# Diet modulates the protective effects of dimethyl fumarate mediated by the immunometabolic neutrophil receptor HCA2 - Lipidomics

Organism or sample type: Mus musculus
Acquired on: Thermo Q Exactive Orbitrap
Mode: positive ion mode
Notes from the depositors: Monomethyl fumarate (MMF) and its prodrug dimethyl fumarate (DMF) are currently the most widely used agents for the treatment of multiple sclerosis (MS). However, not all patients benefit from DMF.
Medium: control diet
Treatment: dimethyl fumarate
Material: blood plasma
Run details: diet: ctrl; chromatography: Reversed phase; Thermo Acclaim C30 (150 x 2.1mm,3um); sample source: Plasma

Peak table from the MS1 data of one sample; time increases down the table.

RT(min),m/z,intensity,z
18.73,615.4973,3.5e5,-
18.73,965.7234,3.3e5,-
18.73,857.7577,3.1e5,1
18.75,601.5180,9.8e5,1
18.75,595.4711,6.1e5,1
18.75,961.7660,4.1e5,-
18.75,580.9033,2.2e5,-
18.75,802.7637,2.2e5,1
18.75,634.8753,1.9e5,-
18.79,858.7178,2.2e6,1
18.79,884.7327,1.9e6,1
18.79,863.6723,1.7e6,1
18.79,889.6897,1.3e6,1
18.79,851.6710,4.4e5,1
18.79,883.6779,2.4e5,1
18.79,879.6488,2.2e5,-
18.82,764.6747,1.3e6,1
18.82,795.6456,1.3e6,1
18.82,636.6638,1.3e6,1
18.82,575.5023,1.3e6,1
18.82,1822.4089,1.3e6,1
18.82,769.6303,8.5e5,1
18.82,1847.4127,6.7e5,-
18.82,954.7522,6.2e5,1
18.82,1846.4128,3.3e5,-
18.82,1897.4309,3.1e5,-
18.82,846.7238,3.1e5,-
18.82,959.7072,2.9e5,-
18.82,879.7268,2.8e5,-
18.82,802.6899,2.2e5,-
18.82,1131.8754,2.1e5,-
18.86,963.6814,7.2e6,1
18.86,1013.6965,3.9e6,1
18.86,1872.4250,2.8e6,1
18.86,984.7741,2.2e6,1
18.86,790.6902,2.1e6,1
18.86,1922.4410,1.8e6,1
18.86,633.5774,1.4e6,1
18.86,647.5018,1.1e6,1
18.86,983.7784,1.1e6,-
18.86,1034.7902,1.1e6,1
18.86,659.5935,1.1e6,1
18.86,1042.7819,8.1e5,1
18.86,862.7486,5.9e5,1
18.86,909.6931,5.4e5,1
18.86,1151.6708,5.2e5,1
18.86,1021.7973,4.9e5,-
18.86,645.4860,4.8e5,1
18.86,1796.3926,4.4e5,1
18.86,1868.4688,4.1e5,-
18.86,1033.7926,4.0e5,-
18.86,654.6382,3.8e5,1
18.86,593.5848,3.7e5,-
18.86,1219.6553,3.7e5,1
18.86,619.6011,3.4e5,1
18.86,828.7062,3.2e5,-
18.86,1065.7117,3.1e5,1
18.86,927.7328,3.1e5,-
18.86,1287.6436,2.9e5,-
18.86,1355.6325,2.0e5,-
18.90,1018.7826,3.7e6,1
18.90,1023.7385,1.8e6,1
18.90,918.8077,6.3e5,-
18.90,1156.8863,6.0e5,1
18.90,685.5516,5.8e5,1
18.90,551.5023,2.2e5,-
18.95,866.7224,1.1e7,1
18.95,871.6775,6.3e6,1
18.95,890.7794,3.1e6,1
18.95,869.7266,7.0e5,1
18.95,887.6508,5.7e5,1
18.95,1746.3797,3.9e5,1
18.95,941.7970,3.2e5,-
18.95,834.7167,2.4e5,-
18.95,932.8017,2.1e5,-
19.00,895.7423,3.7e6,1
19.00,913.6663,2.7e6,1
19.00,875.7111,9.2e5,-
19.00,934.7565,8.0e5,1
19.00,864.7631,6.9e5,1
19.00,700.6567,4.3e5,-
19.00,519.4394,3.3e5,-
19.00,837.6362,2.7e5,-
19.00,852.8541,2.4e5,-
19.00,877.7199,2.2e5,-
19.00,965.7949,2.0e5,-
19.00,512.9165,1.9e5,-
19.04,821.6611,3.2e6,1
19.04,936.7639,1.3e6,1
19.04,941.7212,8.2e5,-
19.04,859.6788,5.7e5,1
19.08,816.7059,5.8e6,1
19.08,854.7226,1.3e6,-
19.08,904.7370,1.2e6,1
19.08,865.6890,1.0e6,-
19.08,1351.3709,9.7e5,1
19.08,1772.3928,7.5e5,1
19.08,1899.4427,6.5e5,1
19.08,1217.3856,6.4e5,1
19.08,856.7265,3.5e5,-
19.08,1697.3688,3.3e5,-
19.08,689.5829,2.9e5,-
19.08,1106.8721,2.9e5,-
19.08,444.9289,2.8e5,-
19.08,819.7163,2.8e5,-
19.08,1042.8181,2.6e5,-
19.12,989.6969,8.8e6,1
19.12,1874.4414,4.5e6,1
19.12,1010.7900,3.6e6,1
19.12,1924.4573,3.1e6,1
19.12,930.7526,2.6e6,1
19.12,621.4863,1.9e6,1
19.12,1009.7948,1.7e6,-
19.12,1848.4228,1.6e6,1
19.12,1869.4865,1.0e6,1
19.12,935.7082,1.0e6,1
19.12,1177.6837,8.9e5,1
19.12,980.7668,5.3e5,1
19.12,671.5025,4.7e5,-
19.12,1245.6734,4.6e5,-
19.12,1049.7560,4.5e5,-
19.12,672.5057,3.7e5,-
19.12,521.4546,3.5e5,-
19.12,1032.6844,3.2e5,-
19.12,1332.6390,2.1e5,-
19.17,1044.7966,1.5e6,1
19.17,735.5674,1.2e6,1
19.17,1041.7124,1.0e6,1
19.17,1132.8863,1.0e6,1
19.17,730.6120,9.4e5,1
19.17,883.7753,5.9e5,-
19.17,546.4583,3.2e5,-
19.17,1121.8973,2.5e5,-
19.21,1798.4094,2.1e6,1
19.21,1748.3946,2.1e6,1
19.21,863.6504,7.8e5,1
19.21,1901.4613,6.7e5,-
19.21,1127.6697,6.1e5,1
19.21,1722.3793,4.6e5,1
19.21,949.7776,3.6e5,-
19.21,1793.4519,3.0e5,1
19.21,1058.7003,3.0e5,-
19.21,1672.3644,2.9e5,-
19.21,846.7335,2.8e5,-
19.25,939.6820,7.0e6,1
19.25,1824.4263,5.1e6,1
19.25,1774.4100,4.1e6,1
19.25,571.4708,2.5e6,1
19.25,960.7748,2.4e6,1
19.25,889.6670,2.3e6,1
19.25,910.7577,1.1e6,-
19.25,1698.3800,8.4e5,1
19.25,1819.4744,7.8e5,1
19.25,919.8525,7.6e5,-
19.25,1769.4541,7.1e5,1
19.25,853.7168,6.1e5,-
19.25,1040.8031,2.8e5,-
19.25,1101.6560,2.4e5,-
19.25,310.3090,2.0e5,-
19.30,912.7633,2.6e6,1
19.30,916.7937,1.9e6,1
19.30,891.7056,9.5e5,-
19.30,804.7059,7.3e5,1
19.30,685.5509,4.7e5,-
19.30,1195.6594,4.2e5,-
19.30,813.6841,3.3e5,-
19.35,915.6822,7.9e6,1
19.35,1800.4257,7.1e6,1
19.35,1771.4691,3.3e6,1
19.35,1850.4385,3.0e6,1
19.35,1795.4719,2.1e6,1
19.35,885.6934,1.4e6,1
19.35,903.7231,1.2e6,-
19.35,1845.4885,1.1e6,1
19.35,969.8291,8.8e5,-
19.35,899.6156,7.2e5,-
19.35,1239.6451,6.4e5,-
19.35,617.5122,4.1e5,-
19.35,778.6894,4.1e5,-
19.35,1817.4040,3.9e5,-
19.39,880.7377,5.5e6,1
19.39,956.7667,4.2e6,1
19.39,1821.4868,4.1e6,1
19.39,647.5019,4.0e6,1
19.39,1025.7540,3.7e6,1
19.39,944.6896,3.5e6,-
19.39,1871.5026,3.1e6,1
19.39,879.7340,1.8e6,-
19.39,1153.6850,1.5e6,1
19.39,937.7778,1.4e6,-
19.39,1103.6697,1.4e6,1
19.39,929.7484,1.3e6,-
19.39,982.7831,1.2e6,1
19.39,1221.6733,9.5e5,1
19.39,942.8080,6.4e5,1
19.39,1842.4148,6.4e5,-
19.39,1007.6826,6.2e5,1
19.39,957.6653,5.0e5,-
19.39,570.5456,3.0e5,-
19.39,1172.6631,2.6e5,-
